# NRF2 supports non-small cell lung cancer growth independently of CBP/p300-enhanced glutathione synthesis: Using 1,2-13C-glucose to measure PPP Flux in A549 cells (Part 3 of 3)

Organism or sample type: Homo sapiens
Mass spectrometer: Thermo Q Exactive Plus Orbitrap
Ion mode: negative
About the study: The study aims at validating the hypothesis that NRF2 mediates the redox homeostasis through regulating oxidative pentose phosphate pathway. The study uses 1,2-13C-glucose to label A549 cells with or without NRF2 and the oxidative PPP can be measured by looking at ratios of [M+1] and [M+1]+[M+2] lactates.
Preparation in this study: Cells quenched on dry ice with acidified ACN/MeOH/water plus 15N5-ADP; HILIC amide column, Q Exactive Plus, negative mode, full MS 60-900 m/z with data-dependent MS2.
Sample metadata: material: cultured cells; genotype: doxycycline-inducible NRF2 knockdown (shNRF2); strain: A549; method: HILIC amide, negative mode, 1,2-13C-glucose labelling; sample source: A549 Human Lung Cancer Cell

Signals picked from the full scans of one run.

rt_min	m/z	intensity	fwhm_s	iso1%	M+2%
2.13	258.135	1.9e6	3	-	-
2.14	123.901	5.2e6	7	-	-
2.14	136.891	4.5e6	54	-	-
2.14	61.017	3.9e6	2	-	-
2.14	87.008	2.4e6	6	-	-
2.14	294.032	8.6e5	8	17	-
2.14	158.938	1.2e6	33	-	-
2.14	178.050	1.1e6	15	-	-
2.14	158.020	6.1e5	3	-	-
2.14	115.014	5.6e5	5	-	-
2.14	201.026	5.5e5	4	-	-
2.15	134.046	2.4e6	6	-	-
2.15	127.896	8.3e5	13	-	-
2.15	248.986	4.2e5	12	-	-
2.16	135.894	1.8e6	13	-	-
2.16	116.927	1.6e6	7	-	-
2.16	61.017	4.2e6	5	-	-
2.17	207.030	5.4e5	3	-	-
2.17	134.046	2.5e6	2	11	-
2.17	116.927	1.7e6	2	-	-
2.17	248.986	4.7e5	9	-	-
2.17	238.913	4.3e5	27	-	-
2.18	215.129	8.1e5	3	10	-
2.18	159.938	7.9e5	10	-	-
2.18	384.251	1.9e6	3	24	-
2.18	171.831	7.3e5	23	-	-
2.19	188.092	7.2e5	9	-	-
2.19	155.001	6.5e5	3	-	-
2.19	115.039	7.5e5	5	-	-
2.20	273.128	4.8e6	4	12	4
2.20	116.927	1.6e6	15	-	-
2.20	216.124	4.9e5	3	-	-
2.21	134.046	2.3e6	6	-	-
2.21	155.001	5.6e5	18	-	-
2.26	113.023	3.9e5	12	-	-
2.26	164.983	3.9e5	20	-	-
2.28	345.230	4.4e5	4	-	-
2.28	325.214	1.0e6	4	21	-
2.29	379.201	3.6e6	3	19	33
2.29	258.135	8.3e5	4	15	-
2.29	112.051	1.5e6	1	-	-
2.29	207.030	1.3e6	2	11	-
2.29	135.970	8.7e5	10	-	-
2.29	132.899	8.0e5	13	-	-
2.29	280.043	5.2e5	7	-	-
2.29	439.212	4.2e5	3	26	-
2.29	163.039	4.1e5	2	-	-
2.30	96.975	8.9e5	14	-	-
2.30	514.350	1.5e6	4	36	-
2.30	245.034	1.4e6	9	-	-
2.30	135.894	1.4e6	27	-	-
2.30	279.039	1.0e6	7	-	-
2.30	82.953	9.8e5	29	-	-
2.30	213.017	8.8e5	9	-	-
2.30	243.028	7.0e5	11	-	-
2.30	71.013	5.7e5	11	-	-
2.30	79.956	5.6e5	19	-	-
2.31	174.964	1.1e6	26	-	-
2.31	250.072	8.9e5	6	11	23
2.31	114.935	6.2e5	2	-	-
2.31	95.951	5.6e5	23	-	-
2.31	112.050	2.5e6	1	-	-
2.31	247.032	4.8e5	9	-	-
2.32	212.033	8.9e5	10	-	-
2.32	711.493	6.2e5	3	39	-
2.32	275.036	4.7e5	44	-	-
2.32	136.862	1.8e6	59	-	-
2.32	134.046	1.7e6	6	-	-
2.32	96.968	1.1e6	34	-	-
2.32	305.010	4.4e5	34	-	-
2.33	258.055	1.8e6	10	-	-
2.33	148.027	1.6e6	6	-	-
2.33	114.935	5.5e5	2	-	-
2.33	61.017	3.1e6	1	-	-
2.33	112.051	2.7e6	5	6	-
2.33	192.033	7.9e5	48	-	-
2.33	150.024	5.8e5	6	-	-
2.33	168.066	5.2e5	8	-	-
2.33	165.019	4.4e5	38	-	-
2.34	192.061	2.0e6	13	-	-
2.34	176.961	4.8e5	18	-	-
2.34	277.942	4.6e5	18	-	-
2.34	176.038	1.0e6	14	17	-
2.34	192.049	4.0e5	11	-	-
2.35	61.017	3.4e6	3	-	-
2.36	303.013	1.1e6	52	-	-
2.36	114.935	4.4e5	3	-	-
2.36	158.020	2.4e6	6	4	-
2.36	191.057	7.4e5	13	-	-
2.36	266.998	4.3e5	16	-	-
2.37	241.965	4.1e5	18	-	-
2.37	134.046	1.6e6	2	-	-
2.37	115.014	1.2e6	6	-	-
2.37	249.970	5.9e5	118	-	-
2.38	242.961	7.0e5	21	-	-
2.38	124.990	4.7e5	66	-	-
2.38	371.105	4.4e5	29	-	-
2.38	356.916	4.6e5	18	-	-
2.38	228.124	4.5e5	6	-	-
2.38	222.990	3.9e5	41	-	-
